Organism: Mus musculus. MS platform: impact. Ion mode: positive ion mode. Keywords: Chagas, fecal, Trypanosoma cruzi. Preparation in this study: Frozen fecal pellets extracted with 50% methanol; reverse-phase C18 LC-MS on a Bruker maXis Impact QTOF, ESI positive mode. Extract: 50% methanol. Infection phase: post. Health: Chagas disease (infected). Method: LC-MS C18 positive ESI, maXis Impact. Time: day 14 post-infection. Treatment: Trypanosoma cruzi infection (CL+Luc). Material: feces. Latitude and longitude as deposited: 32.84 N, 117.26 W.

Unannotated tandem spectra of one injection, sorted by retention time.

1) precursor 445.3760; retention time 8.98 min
149.0998;14%
163.1188;5%
164.0840;9%
165.0943;100%
166.0990;10%
177.0960;10%
178.1003;5%
189.0942;4%
191.1099;9%
203.1123;6%
203.1487;5%
204.1168;4%
205.1241;15%
206.1319;8%
219.1388;6%
289.2182;4%
427.3494;4%
428.3640;27%
429.3712;8%
443.2967;9%
443.3406;5%

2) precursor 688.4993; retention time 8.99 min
81.0369;14%
87.0489;23%
99.0831;12%
108.0907;12%
115.0789;18%
117.0946;71%
157.1114;18%
157.1250;20%
175.1376;43%
215.1489;9%
233.1787;26%
255.1607;10%
313.1985;30%
331.2116;26%
371.2420;25%
387.2350;8%
389.2521;73%
390.2567;11%
429.2867;11%
445.2805;17%
447.2968;100%
448.2980;19%
503.3258;12%
505.3361;69%
506.3349;16%
561.3609;12%
563.3738;54%
564.3841;20%
621.4203;46%
622.4209;16%
630.4208;18%
677.4424;9%
679.4592;35%
680.4678;17%
686.4528;42%
686.9495;29%

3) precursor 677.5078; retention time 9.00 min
87.0494;11%
89.0658;4%
99.0855;9%
103.0413;3%
108.0899;6%
115.0783;11%
116.0820;3%
117.0943;15%
132.1059;3%
133.0884;2%
137.1076;5%
144.0811;2%
151.0676;2%
157.1253;10%
165.0984;2%
166.1301;7%
173.0817;3%
175.1346;10%
233.1773;5%
291.2214;2%
389.2207;3%
509.2523;2%
549.3268;2%
563.3759;2%
607.3604;2%
619.7492;5%
659.4241;4%
659.7674;4%
673.7481;2%
674.1088;51%
674.2138;2%
674.4440;100%
674.7762;55%
675.1107;30%
675.4488;9%
675.7896;3%

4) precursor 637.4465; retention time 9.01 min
87.0486;10%
99.0847;11%
108.0887;8%
115.0796;8%
117.0952;40%
133.0898;14%
144.0810;12%
157.1262;8%
175.1361;11%
177.1172;13%
233.1766;11%
255.1603;7%
313.1991;8%
331.2114;8%
371.2445;11%
389.2517;21%
393.2096;7%
404.2389;11%
437.2379;12%
445.2829;8%
447.2946;26%
491.3054;14%
495.2669;7%
505.3358;15%
520.3289;8%
549.8510;8%
563.3745;9%
578.3743;7%
607.3899;11%
611.3671;7%
615.4030;12%
634.7415;100%
635.0748;91%
635.4095;77%
635.7435;26%

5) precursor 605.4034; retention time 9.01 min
99.0856;51%
108.0942;22%
117.0952;100%
133.0920;49%
157.1247;67%
175.1383;59%
177.1165;25%
233.1760;22%
313.1968;32%
319.1397;25%
331.2099;35%
371.2475;24%
389.2538;35%
391.2361;28%
403.2528;26%
429.2899;28%
432.2754;24%
439.2789;34%
447.2909;73%
448.3035;36%
461.2851;21%
463.2734;24%
491.3046;23%
505.3333;29%
526.3234;27%
563.3802;25%
602.4093;23%
603.3973;46%

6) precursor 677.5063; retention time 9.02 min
79.0712;5%
87.0495;29%
88.0529;6%
89.0639;7%
99.0849;30%
103.0451;12%
108.0900;12%
115.0802;20%
117.0959;35%
133.0884;9%
135.1100;4%
157.1262;27%
159.1443;5%
166.1310;6%
175.1368;42%
177.1154;7%
233.1768;11%
313.2089;5%
363.1669;4%
393.2151;4%
425.3187;4%
447.2972;6%
505.3300;6%
563.3823;4%
619.4238;12%
619.7531;20%
620.0849;6%
644.0795;4%
657.7443;4%
659.4361;6%
674.1107;68%
674.4443;100%
674.7780;61%
675.1103;34%
675.4489;12%
675.7784;5%

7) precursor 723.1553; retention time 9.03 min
87.0500;10%
89.0632;11%
99.0848;25%
108.0910;9%
115.0800;18%
117.0954;36%
133.0901;15%
144.0804;6%
157.1251;20%
166.0954;12%
175.1371;21%
177.1143;9%
188.1082;10%
233.1772;13%
440.2775;7%
447.2786;8%
505.3155;7%
535.3455;6%
564.3561;8%
565.3550;7%
609.3869;7%
642.4253;6%
663.4404;15%
664.1221;7%
667.4192;8%
668.4499;8%
668.7638;12%
669.0906;9%
669.4314;11%
708.4769;8%
720.1117;9%
720.4778;19%
720.9899;6%
721.1038;8%
721.4931;100%

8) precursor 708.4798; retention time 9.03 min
87.0500;6%
89.0647;10%
99.0823;7%
117.0937;11%
133.0896;18%
144.0809;6%
157.1264;9%
175.1379;9%
177.1175;9%
233.1799;12%
363.2039;5%
393.2135;6%
411.2501;5%
425.2651;6%
447.2944;6%
551.3435;5%
565.3527;6%
581.3536;6%
625.3758;6%
639.3958;5%
648.7716;7%
649.1105;7%
653.4408;5%
654.0933;9%
670.4606;12%
670.9587;10%
671.4668;6%
705.4504;14%
706.1199;8%
706.4659;100%
706.7533;7%
706.9711;75%

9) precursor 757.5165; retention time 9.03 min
87.0501;18%
99.0843;31%
115.0785;38%
117.0952;94%
133.0882;15%
157.1240;35%
175.1381;100%
177.1181;17%
186.1251;20%
197.1258;15%
215.1477;21%
233.1742;28%
313.2012;19%
361.2263;15%
371.2462;19%
389.2165;22%
389.2545;31%
419.2630;26%
447.2628;25%
447.2957;44%
448.3008;21%
477.3167;20%
505.3369;37%
535.3528;18%
563.3741;17%
593.3920;18%
621.3847;17%
621.4179;19%
679.4365;23%
697.8002;23%
698.1315;22%
708.4687;42%
709.4768;19%
728.5006;20%
737.4858;20%
738.4857;16%

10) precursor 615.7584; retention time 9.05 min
73.0503;20%
89.0638;13%
91.0609;13%
115.0794;19%
117.0950;35%
133.0910;29%
149.0487;13%
157.1272;19%
167.0588;16%
175.1361;30%
223.0685;20%
224.0676;20%
225.0584;25%
233.1792;13%
269.0009;13%
285.0105;33%
286.0113;19%
287.0093;41%
299.0618;13%
300.0658;15%
331.2080;16%
355.0712;48%
356.0719;80%
357.0693;100%
358.0751;23%
359.0334;15%
361.0294;13%
372.1009;21%
373.0992;20%
389.2552;18%
393.2081;22%
447.2902;15%
505.3336;18%
509.3048;13%
567.3388;17%

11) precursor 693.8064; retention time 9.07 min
87.0482;30%
99.0843;24%
115.0789;44%
117.0952;100%
133.0884;56%
157.1255;37%
175.1349;88%
177.1169;38%
197.1185;26%
233.1773;28%
319.1753;32%
389.2453;23%
391.2379;32%
393.2085;23%
407.2269;30%
411.2499;22%
447.2858;38%
449.2741;22%
468.2980;27%
505.3223;31%
537.3157;27%
579.3737;23%
621.4107;27%
625.3715;23%
634.0900;56%
634.4268;54%
634.7617;25%
639.0977;24%
639.4166;42%
681.4466;25%
691.1108;28%
691.4641;22%

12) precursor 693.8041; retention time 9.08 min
87.0490;41%
89.0658;43%
99.0863;24%
115.0793;28%
117.0953;100%
133.0915;59%
144.0814;32%
151.0905;26%
157.1249;45%
175.1362;74%
177.1172;25%
186.1257;23%
349.1868;28%
389.2532;26%
440.2650;28%
447.2911;28%
463.2812;23%
493.2971;30%
563.3838;24%
634.0955;31%
634.4290;42%
639.4127;36%
691.1019;31%
691.4301;44%
691.7672;30%
